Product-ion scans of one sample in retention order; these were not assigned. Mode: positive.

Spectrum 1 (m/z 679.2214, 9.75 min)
283.2560|56
337.1029|529
338.1061|125
365.1334|1000
366.1352|189
367.1379|58
676.6074|28
677.4539|32

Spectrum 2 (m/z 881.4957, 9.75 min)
105.0325|729
111.0437|779
123.0423|1000
177.0895|559
309.2726|559
337.3083|813
399.1770|559
545.2285|661
877.5763|559
878.5655|796

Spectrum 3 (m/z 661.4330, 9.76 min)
180.0677|340
225.0769|773
226.0768|481
227.0803|321
283.2548|406
365.1327|1000
366.1364|368
467.3380|396
468.3349|415
659.5141|349

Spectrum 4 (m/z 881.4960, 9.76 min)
105.0326|644
177.0881|1000
201.1048|548
337.3093|849
338.3097|439
505.3480|548
506.3481|493
521.2055|439
759.5002|521
877.5847|671

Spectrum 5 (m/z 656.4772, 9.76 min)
151.0733|226
161.0615|154
179.0672|160
197.0783|240
207.0620|149
225.0741|1000
226.0741|134
337.2001|178
467.3347|552
468.3375|224

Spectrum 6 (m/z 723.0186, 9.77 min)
115.1098|172
117.0922|98
173.1512|228
283.2626|326
298.7415|128
337.1010|102
365.1385|115
381.1049|121
714.0290|115
721.3179|1000

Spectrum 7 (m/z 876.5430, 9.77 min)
105.0339|184
177.0881|648
178.0925|159
337.3082|1000
377.1960|339
378.1971|197
537.4144|163
545.2443|167
665.4516|201
859.5427|209

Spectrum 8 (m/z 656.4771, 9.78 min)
151.0731|224
179.0682|115
197.0781|89
207.0650|76
225.0742|1000
226.0769|125
337.1955|148
355.2080|131
467.3336|636
468.3374|252

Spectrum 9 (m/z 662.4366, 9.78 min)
151.0711|865
227.0801|459
227.2041|608
325.3179|351
337.0803|365
344.7413|351
365.1309|1000
605.9565|338
659.5329|351
660.5089|338

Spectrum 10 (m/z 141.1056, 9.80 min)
98.0688|273
112.0842|1000
113.0890|525

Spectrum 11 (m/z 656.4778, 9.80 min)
121.0644|143
151.0730|292
161.0574|143
179.0679|252
225.0729|1000
243.0852|155
337.1986|148
355.2094|249
467.3359|892
468.3392|280

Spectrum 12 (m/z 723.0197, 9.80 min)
117.0884|240
173.1523|177
283.2588|594
284.2713|138
337.1033|214
381.1086|174
714.0334|159
714.5381|219
720.6299|365
721.3162|1000

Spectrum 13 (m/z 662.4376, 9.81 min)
145.1196|311
173.1548|459
179.0681|514
186.1219|324
269.0944|392
357.2187|351
365.1373|1000
367.1338|365
465.3604|338
659.4998|432

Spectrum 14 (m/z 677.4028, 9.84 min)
120.0853|25
200.9526|27
233.1766|25
307.7365|29
337.1021|570
338.1065|119
365.1342|1000
366.1356|208
674.4817|35
675.5024|39

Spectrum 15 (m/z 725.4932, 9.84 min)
115.1093|131
117.0891|188
173.1519|259
337.1015|344
381.1079|340
714.0349|128
722.3232|166
722.5503|822
723.0521|1000
723.5529|359

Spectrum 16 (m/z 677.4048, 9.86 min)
283.2595|64
284.2590|39
337.1020|554
338.1074|68
365.1330|1000
366.1347|214
367.1402|28
675.1498|31
675.4892|31
675.5308|31

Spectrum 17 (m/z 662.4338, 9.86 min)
107.0868|333
161.0575|269
225.0764|306
226.0750|241
317.1934|222
365.1333|1000
440.3665|222
601.4372|296
643.6016|296
659.5137|250

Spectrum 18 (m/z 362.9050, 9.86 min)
92.0538|69
105.0319|221
106.0324|75
158.9663|66
163.0738|1000
164.0769|323
217.0716|75
223.1359|63
226.9511|119
243.1009|218

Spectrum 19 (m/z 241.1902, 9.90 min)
114.9518|1000
126.9701|719
153.9932|750
160.9838|937
192.9122|812
194.0045|750
197.1965|844
208.9474|750
210.0495|844
238.0329|875

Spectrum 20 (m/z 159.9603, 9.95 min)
97.9661|1000
106.9963|121
113.9620|142
117.9329|255
124.9995|180
128.9494|335
130.9670|134
132.9715|113
135.9451|347
141.9568|402

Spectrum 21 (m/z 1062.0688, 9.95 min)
98.0691|65
112.0848|97
119.0829|63
131.0868|61
141.1116|1000
142.1143|121
262.1634|111
409.2651|70
897.1588|68
1039.9586|75

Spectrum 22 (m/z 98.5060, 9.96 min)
89.0056|329
90.0059|1000
91.0077|300

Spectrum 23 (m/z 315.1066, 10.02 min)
105.0270|606
149.0504|1000
150.0535|173
151.0569|70
177.0807|450
208.9924|67
247.8851|73
250.9180|70
264.8625|67
292.8882|67

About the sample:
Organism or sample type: Homo sapiens
MS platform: maXis
Sample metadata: material: skin swab
Title: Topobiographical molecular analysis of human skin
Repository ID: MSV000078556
